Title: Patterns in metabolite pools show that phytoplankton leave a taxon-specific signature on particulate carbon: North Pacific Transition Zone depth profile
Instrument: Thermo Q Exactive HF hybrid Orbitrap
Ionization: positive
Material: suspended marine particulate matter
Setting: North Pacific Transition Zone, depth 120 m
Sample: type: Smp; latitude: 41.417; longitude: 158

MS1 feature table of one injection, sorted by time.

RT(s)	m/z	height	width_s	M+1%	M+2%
931	181.048	4.3e4	13	-	-
931	72.045	3.1e4	12	-	-
931	165.102	3.5e4	29	-	-
932	126.076	3.7e4	27	-	-
932	115.095	3.6e4	75	-	-
933	521.898	4.1e4	56	-	-
933	185.034	3.2e4	8	-	-
934	364.945	3.9e4	60	-	-
935	165.008	4.7e4	85	-	-
935	168.050	3.4e4	16	-	-
936	159.017	1.0e5	76	-	-
937	150.051	3.1e4	21	-	-
937	314.908	3.0e4	10	-	-
938	138.103	3.9e4	32	-	-
939	185.031	5.1e4	14	-	-
939	210.087	4.3e4	75	-	-
940	74.072	4.1e4	30	-	-
940	153.102	4.0e4	5	-	-
940	168.113	3.6e4	56	-	-
940	432.937	3.0e4	5	-	-
940	130.098	3.0e4	19	-	-
941	261.005	3.2e4	6	-	-
942	189.114	3.6e4	91	-	-
943	126.076	4.0e4	55	-	-
946	86.097	4.0e4	40	-	-
948	115.060	6.5e4	16	-	-
948	236.052	4.5e4	20	-	-
948	150.051	3.1e4	12	-	-
949	87.092	9.6e4	144	-	-
949	195.025	8.2e4	16	-	-
949	474.965	5.9e4	93	-	-
949	450.948	4.9e4	12	-	-
949	90.055	3.3e4	45	-	-
949	119.069	3.2e4	38	-	-
950	143.004	1.2e5	121	-	-
950	314.908	3.2e4	6	-	-
951	156.077	5.3e4	100	-	-
951	292.942	3.4e4	14	-	-
951	364.961	3.3e4	16	-	-
951	120.102	3.0e4	17	-	-
